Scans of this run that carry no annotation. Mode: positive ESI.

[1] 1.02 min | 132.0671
* 50.014 (131)
* 51.010 (130)
* 51.022 (999)
* 52.027 (183)
* 53.037 (84)
* 53.937 (175)
* 54.032 (94)
* 61.007 (91)
* 62.015 (90)
* 63.022 (718)
* 65.034 (92)
* 76.016 (244)
* 77.038 (249)
* 89.035 (28)

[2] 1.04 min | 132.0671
* 50.015 (403)
* 51.023 (999)
* 52.025 (78)
* 53.038 (209)
* 53.937 (280)
* 55.934 (159)
* 62.013 (195)
* 62.928 (50)
* 75.021 (96)
* 77.038 (108)
* 78.031 (120)
* 79.036 (32)

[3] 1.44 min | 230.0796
* 51.016 (433)
* 55.046 (148)
* 66.035 (468)
* 68.003 (236)
* 72.978 (245)
* 77.031 (999)
* 78.031 (325)
* 90.034 (287)
* 91.043 (608)
* 102.020 (400)
* 103.040 (106)
* 110.968 (182)
* 114.034 (124)
* 117.044 (136)
* 128.039 (162)
* 131.041 (321)
* 140.032 (402)
* 161.061 (102)

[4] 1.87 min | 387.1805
* 65.032 (15)
* 77.030 (503)
* 78.033 (54)
* 79.024 (16)
* 79.045 (295)
* 80.050 (20)
* 91.045 (42)
* 103.044 (204)
* 104.045 (36)
* 105.058 (999)
* 106.062 (117)
* 119.033 (11)
* 130.047 (17)
* 217.058 (14)

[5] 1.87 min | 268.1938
* 51.017 (121)
* 65.031 (234)
* 66.038 (283)
* 77.030 (658)
* 79.030 (107)
* 79.045 (72)
* 80.039 (173)
* 91.030 (91)
* 91.043 (367)
* 92.046 (89)
* 93.045 (131)
* 107.049 (103)
* 115.040 (198)
* 117.044 (259)
* 118.052 (505)
* 127.041 (134)
* 128.046 (193)
* 130.050 (89)
* 139.037 (90)
* 140.032 (99)
* 141.051 (127)
* 143.056 (80)
* 166.042 (228)
* 167.053 (999)
* 168.060 (794)
* 169.065 (131)
* 182.067 (80)
* 183.070 (91)

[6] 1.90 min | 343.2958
* 55.047 (130)
* 57.063 (999)
* 58.062 (161)
* 59.060 (29)
* 67.046 (129)
* 68.049 (50)
* 71.041 (21)
* 71.076 (184)
* 81.021 (23)
* 81.061 (79)
* 88.011 (20)
* 93.060 (30)
* 95.078 (26)
* 109.089 (10)
* 112.065 (12)
* 128.034 (29)
* 177.054 (32)
* 196.987 (20)
* 216.054 (22)
* 286.107 (15)
* 299.112 (15)
* 300.124 (20)
* 313.128 (11)

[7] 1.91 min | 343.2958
* 55.048 (163)
* 56.049 (15)
* 57.063 (999)
* 58.058 (35)
* 58.067 (43)
* 67.047 (133)
* 68.047 (40)
* 69.062 (40)
* 71.078 (80)
* 72.071 (28)
* 79.044 (100)
* 81.059 (60)
* 84.035 (15)
* 85.090 (14)
* 95.077 (25)
* 107.045 (19)
* 158.079 (15)
* 198.110 (21)

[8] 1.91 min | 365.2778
* 53.031 (58)
* 55.047 (282)
* 57.063 (999)
* 58.056 (206)
* 67.046 (251)
* 71.078 (296)
* 79.046 (153)
* 95.072 (105)
* 157.068 (55)
* 190.032 (128)
* 195.049 (64)
* 213.025 (231)
* 221.068 (30)
* 253.115 (78)
* 296.105 (26)

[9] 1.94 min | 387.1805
* 51.017 (37)
* 53.032 (13)
* 55.013 (10)
* 57.027 (12)
* 65.030 (31)
* 66.034 (15)
* 69.025 (43)
* 77.030 (624)
* 78.032 (37)
* 79.045 (499)
* 80.047 (40)
* 91.044 (144)
* 92.046 (23)
* 93.058 (19)
* 103.042 (221)
* 104.045 (39)
* 105.058 (999)
* 105.096 (15)
* 106.060 (61)
* 119.036 (20)
* 128.046 (18)
* 131.041 (10)

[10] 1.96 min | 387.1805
* 51.018 (65)
* 53.032 (15)
* 55.011 (13)
* 55.047 (35)
* 57.026 (15)
* 61.021 (17)
* 69.023 (24)
* 77.030 (532)
* 78.032 (37)
* 79.045 (400)
* 80.048 (32)
* 91.043 (119)
* 92.046 (15)
* 93.059 (51)
* 103.042 (268)
* 104.047 (19)
* 105.058 (999)
* 105.097 (12)
* 106.061 (111)

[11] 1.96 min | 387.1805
* 51.017 (49)
* 55.047 (17)
* 65.030 (15)
* 77.030 (600)
* 78.033 (42)
* 79.045 (459)
* 80.047 (27)
* 91.044 (142)
* 93.059 (40)
* 103.042 (239)
* 104.045 (23)
* 105.058 (999)
* 106.062 (88)
* 153.043 (11)
* 216.191 (12)

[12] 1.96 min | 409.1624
* 55.047 (999)
* 59.044 (313)
* 115.041 (360)
* 281.082 (904)
* 377.251 (41)

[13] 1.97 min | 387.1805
* 51.016 (15)
* 53.032 (41)
* 55.047 (27)
* 77.030 (407)
* 78.035 (39)
* 79.045 (619)
* 80.048 (39)
* 91.044 (90)
* 93.057 (32)
* 103.041 (193)
* 104.046 (48)
* 105.057 (999)
* 106.060 (60)

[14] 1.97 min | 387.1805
* 50.009 (17)
* 51.017 (33)
* 53.032 (16)
* 65.030 (34)
* 77.030 (731)
* 78.034 (17)
* 79.046 (495)
* 80.049 (67)
* 91.042 (94)
* 92.046 (24)
* 103.043 (319)
* 104.046 (66)
* 105.059 (999)
* 106.061 (82)
* 115.038 (14)
* 128.047 (21)

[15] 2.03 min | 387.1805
* 51.032 (71)
* 53.049 (25)
* 65.050 (24)
* 77.053 (357)
* 79.069 (553)
* 80.072 (37)
* 82.026 (22)
* 84.038 (26)
* 88.032 (15)
* 88.087 (14)
* 91.072 (90)
* 103.072 (240)
* 105.089 (999)
* 105.121 (13)
* 106.092 (117)
* 107.094 (11)
* 119.068 (14)
* 131.090 (11)
* 145.108 (12)
* 167.104 (32)
* 168.098 (11)
* 182.103 (17)
* 234.153 (17)
* 281.822 (31)

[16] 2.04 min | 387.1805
* 51.019 (12)
* 57.027 (11)
* 65.031 (64)
* 70.058 (17)
* 73.019 (55)
* 77.030 (612)
* 78.032 (21)
* 79.046 (534)
* 80.047 (74)
* 82.029 (20)
* 84.002 (30)
* 88.011 (24)
* 91.043 (98)
* 92.048 (28)
* 103.043 (179)
* 104.044 (35)
* 105.038 (11)
* 105.058 (999)
* 106.063 (60)
* 119.037 (22)
* 120.035 (20)
* 199.004 (12)

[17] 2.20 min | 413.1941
* 57.070 (288)
* 71.048 (110)
* 77.036 (213)
* 79.052 (197)
* 81.028 (127)
* 91.053 (647)
* 93.068 (425)
* 102.047 (140)
* 103.052 (135)
* 104.060 (710)
* 105.068 (285)
* 107.082 (46)
* 117.069 (311)
* 118.077 (42)
* 119.085 (999)
* 120.089 (106)
* 146.076 (101)
* 147.089 (156)
* 181.090 (52)
* 184.076 (98)
* 210.120 (84)
* 232.095 (41)
* 233.102 (80)
* 236.097 (126)
* 355.179 (50)

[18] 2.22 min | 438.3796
* 55.080 (397)
* 59.073 (350)
* 89.100 (999)
* 105.118 (144)
* 118.114 (246)
* 131.148 (98)
* 132.126 (110)
* 144.112 (244)
* 148.160 (547)
* 170.168 (334)
* 313.311 (313)

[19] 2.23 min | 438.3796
* 55.079 (730)
* 56.083 (109)
* 59.073 (230)
* 61.056 (174)
* 89.099 (999)
* 117.119 (237)
* 167.146 (402)
* 183.152 (101)
* 188.073 (478)

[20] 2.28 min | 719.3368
* 57.069 (112)
* 140.066 (265)
* 150.088 (111)
* 177.127 (168)
* 203.113 (100)
* 228.987 (317)
* 250.165 (73)
* 330.145 (137)
* 353.180 (64)
* 369.299 (25)
* 371.158 (999)
* 372.161 (181)
* 382.218 (123)
* 386.264 (71)
* 387.265 (53)
* 542.128 (66)
* 589.052 (80)
* 589.133 (100)
* 620.316 (48)

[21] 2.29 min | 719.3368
* 70.069 (281)
* 71.084 (248)
* 79.051 (108)
* 151.033 (222)
* 174.127 (87)
* 228.991 (219)
* 236.966 (171)
* 371.159 (999)
* 371.185 (294)
* 371.254 (170)
* 372.160 (373)
* 373.148 (378)
* 602.426 (146)
* 603.309 (58)

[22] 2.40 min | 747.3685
* 89.060 (73)
* 109.044 (38)
* 119.086 (54)
* 174.123 (101)
* 175.892 (25)
* 215.159 (148)
* 263.146 (87)
* 265.166 (97)
* 266.170 (27)
* 282.118 (82)
* 287.147 (20)
* 357.019 (17)
* 359.199 (100)
* 366.178 (15)
* 385.177 (999)
* 385.688 (38)
* 385.741 (14)
* 386.187 (76)
* 387.165 (99)
* 388.276 (81)
* 442.204 (61)

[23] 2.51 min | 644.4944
* 55.027 (18)
* 55.065 (21)
* 57.080 (999)
* 57.998 (15)
* 58.083 (110)
* 59.059 (311)
* 71.097 (314)
* 72.099 (91)
* 83.098 (21)
* 85.078 (34)
* 85.117 (148)
* 87.057 (44)
* 89.075 (364)
* 90.079 (38)
* 91.073 (31)
* 105.085 (16)
* 147.143 (60)
* 161.162 (27)
* 163.069 (13)
* 170.121 (16)
* 195.122 (17)
* 211.094 (33)
* 235.091 (17)
* 270.328 (25)
* 291.165 (60)
* 370.099 (14)
* 623.660 (105)
* 639.948 (27)

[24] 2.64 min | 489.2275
* 55.049 (27)
* 66.037 (23)
* 69.026 (23)
* 77.029 (152)
* 78.033 (25)
* 79.046 (156)
* 85.020 (12)
* 91.044 (60)
* 103.043 (90)
* 105.058 (999)
* 106.061 (86)
* 119.035 (42)

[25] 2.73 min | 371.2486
* 118.068 (13)
* 131.073 (12)
* 156.078 (17)
* 157.089 (104)
* 158.096 (37)
* 166.062 (13)
* 167.074 (18)
* 179.071 (12)
* 182.096 (97)
* 183.101 (28)
* 184.111 (121)
* 185.119 (22)
* 198.132 (18)
* 311.154 (15)
* 325.169 (80)
* 326.170 (20)
* 337.163 (12)
* 339.186 (999)
* 340.189 (247)
* 341.195 (47)
* 355.217 (18)

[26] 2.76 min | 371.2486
* 58.064 (20)
* 65.038 (21)
* 115.050 (27)
* 116.062 (20)
* 127.053 (23)
* 128.050 (40)
* 144.077 (25)
* 145.086 (33)
* 154.066 (57)
* 156.081 (77)
* 157.087 (131)
* 158.096 (25)
* 168.081 (25)
* 181.094 (30)
* 182.094 (78)
* 183.097 (22)
* 184.112 (106)
* 185.113 (45)
* 198.132 (23)
* 211.130 (31)
* 254.754 (25)
* 324.157 (30)
* 325.167 (102)
* 337.170 (20)
* 338.202 (27)
* 339.185 (999)
* 340.189 (356)
* 341.192 (103)

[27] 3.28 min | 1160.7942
* 177.097 (35)
* 501.258 (53)
* 592.326 (32)
* 612.323 (25)
* 614.346 (82)
* 654.517 (34)
* 683.365 (28)
* 691.393 (29)
* 838.460 (41)
* 852.633 (37)
* 868.669 (38)
* 870.622 (62)
* 896.632 (37)
* 914.659 (75)
* 915.648 (49)
* 916.664 (28)
* 950.683 (25)
* 967.718 (60)
* 968.706 (54)
* 969.698 (61)
* 1013.714 (251)
* 1014.716 (144)
* 1015.713 (45)
* 1116.764 (45)
* 1117.765 (47)
* 1142.755 (26)
* 1143.794 (32)
* 1160.792 (999)

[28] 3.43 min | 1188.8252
* 462.262 (22)
* 480.281 (20)
* 592.335 (23)
* 614.347 (68)
* 673.383 (23)
* 683.371 (69)
* 691.393 (50)
* 795.604 (24)
* 838.466 (59)
* 839.445 (37)
* 839.469 (27)
* 841.627 (46)
* 881.648 (20)
* 896.664 (26)
* 935.699 (21)
* 942.679 (52)
* 943.670 (31)
* 995.740 (51)
* 996.763 (33)
* 996.819 (20)
* 997.728 (39)
* 998.743 (23)
* 1023.721 (22)
* 1041.749 (165)
* 1042.749 (86)
* 1144.787 (35)
* 1170.830 (32)
* 1188.822 (999)

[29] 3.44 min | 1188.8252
* 310.171 (33)
* 467.302 (25)
* 479.272 (34)
* 536.301 (39)
* 601.377 (21)
* 614.355 (33)
* 623.496 (20)
* 682.532 (40)
* 683.354 (19)
* 683.384 (29)
* 691.393 (39)
* 838.465 (60)
* 839.474 (25)
* 896.672 (21)
* 897.693 (22)
* 942.681 (70)
* 943.673 (24)
* 944.669 (19)
* 951.715 (31)
* 995.752 (51)
* 996.740 (52)
* 1024.731 (20)
* 1041.748 (116)
* 1042.758 (76)
* 1043.747 (30)
* 1144.797 (43)
* 1171.810 (19)
* 1188.823 (999)

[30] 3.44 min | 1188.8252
* 89.060 (25)
* 255.136 (21)
* 424.254 (25)
* 477.288 (21)
* 501.264 (25)
* 536.307 (22)
* 569.330 (26)
* 614.352 (68)
* 615.353 (25)
* 639.341 (34)
* 683.368 (40)
* 838.467 (42)
* 839.476 (27)
* 840.478 (27)
* 840.637 (20)
* 880.676 (44)
* 897.666 (33)
* 898.646 (33)
* 942.669 (47)
* 995.732 (90)
* 996.741 (46)
* 996.786 (21)
* 1041.750 (129)
* 1042.746 (146)
* 1043.747 (43)
* 1144.799 (40)
* 1145.782 (51)
* 1188.821 (999)

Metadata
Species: Antarctic bacteria
Mass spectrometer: Agilent QTOF
This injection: medium: ISP4
Dataset: Genomic and metabolomic analysis of Antarctic bacteria revealed culture and elicitation conditions for the production of antimicrobial compounds
Repository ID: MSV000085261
